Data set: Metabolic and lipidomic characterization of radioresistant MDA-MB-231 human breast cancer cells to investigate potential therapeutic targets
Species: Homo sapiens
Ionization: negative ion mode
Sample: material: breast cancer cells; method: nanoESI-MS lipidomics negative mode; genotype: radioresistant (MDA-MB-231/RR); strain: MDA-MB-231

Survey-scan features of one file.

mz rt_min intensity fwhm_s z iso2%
551.3 1.43 5.7e3 4 - -
1041.7 1.43 5.1e3 1 - -
783.2 1.43 4.1e3 2 - -
1041.2 1.43 4.1e3 4 - -
818.3 1.43 3.9e3 3 1 -
625.9 1.43 3.5e3 4 - -
1088.8 1.43 3.3e3 3 - -
1063.4 1.43 3.2e3 4 - -
732.2 1.43 3.1e3 2 1 -
628.1 1.43 3.0e3 4 - -
638.4 1.43 2.9e3 4 - -
539.1 1.43 7.9e3 6 - -
831.3 1.43 5.1e3 4 - -
600.1 1.43 4.8e3 2 - -
579.1 1.43 4.3e3 9 - -
811.0 1.43 3.9e3 3 - -
548.9 1.43 3.0e3 6 - -
666.2 1.43 6.6e3 3 - -
587.7 1.43 5.0e3 2 - -
783.4 1.43 4.9e3 3 - -
633.3 1.43 4.1e3 2 - -
790.5 1.43 3.5e3 3 - -
634.1 1.43 3.4e3 2 - -
581.8 1.43 3.0e3 1 - -
783.0 1.43 3.0e3 3 - -
1087.8 1.43 3.0e3 3 - -
533.2 1.44 3.2e3 2 - -
885.6 1.44 6.9e3 9 - -
1067.2 1.44 5.1e3 4 - -
833.4 1.44 5.0e3 2 - -
599.9 1.44 4.1e3 2 - -
718.5 1.44 3.7e3 3 1 -
569.1 1.44 3.7e3 3 - -
887.6 1.44 3.3e3 4 - -
577.4 1.44 3.3e3 1 - -
1038.3 1.44 3.3e3 3 1 -
658.5 1.44 3.2e3 3 - -
1062.1 1.44 3.2e3 1 - -
784.0 1.44 7.8e3 4 - -
783.7 1.44 6.1e3 4 - -
834.7 1.44 4.6e3 4 - -
550.0 1.44 4.4e3 6 - -
640.4 1.44 4.0e3 1 - -
1040.3 1.44 3.1e3 4 - -
747.6 1.44 4.6e3 3 - -
592.2 1.44 5.9e3 7 - -
632.1 1.44 5.6e3 11 - -
566.8 1.44 5.1e3 4 - -
595.5 1.44 5.0e3 3 - -
636.2 1.44 3.3e3 3 - -
836.7 1.44 3.2e3 1 1 -
758.0 1.45 8.2e3 4 - -
788.9 1.45 7.4e3 2 - -
567.1 1.45 7.1e3 7 - -
509.0 1.45 6.4e3 3 - -
831.5 1.45 5.6e3 4 - -
556.7 1.45 4.6e3 1 - -
804.8 1.45 4.5e3 2 - -
576.2 1.45 4.4e3 5 - -
591.2 1.45 4.0e3 1 - -
508.3 1.45 3.5e3 3 - -
667.2 1.45 3.5e3 3 - -
628.3 1.45 3.0e3 6 - -
583.5 1.45 7.7e3 2 - -
761.7 1.45 5.5e3 2 1 -
614.5 1.45 5.3e3 1 - -
540.2 1.45 3.8e3 4 - -
536.1 1.45 7.2e3 4 - -
534.2 1.45 4.2e3 6 - -
593.3 1.45 4.1e3 3 - -
508.6 1.45 3.4e3 3 - -
641.0 1.45 3.3e3 8 - -
1069.4 1.45 3.3e3 3 - -
582.5 1.46 8.2e3 4 - -
613.2 1.46 6.7e3 2 - -
758.5 1.46 6.7e3 1 - -
631.0 1.46 6.3e3 4 - -
534.5 1.46 6.3e3 5 - -
614.5 1.46 5.0e3 1 - -
1038.7 1.46 4.0e3 4 - -
1087.4 1.46 3.3e3 4 - -
654.5 1.46 3.2e3 3 - -
607.4 1.46 7.4e3 3 - -
535.8 1.46 6.0e3 3 - -
582.0 1.46 5.5e3 2 - -
790.3 1.46 4.6e3 7 - -
615.5 1.46 4.5e3 3 - -
640.1 1.46 4.5e3 4 - -
592.4 1.46 4.4e3 1 - -
540.0 1.46 4.3e3 4 - -
781.8 1.46 3.6e3 2 - -
830.7 1.46 3.5e3 3 - -
807.0 1.46 8.0e3 1 - -
635.1 1.46 3.2e3 5 - -
559.9 1.46 6.0e3 8 - -
597.2 1.46 4.3e3 3 - -
539.4 1.46 6.1e3 2 - -
613.0 1.47 6.8e3 4 - -
609.7 1.47 6.3e3 4 - -
580.7 1.47 4.3e3 6 - -
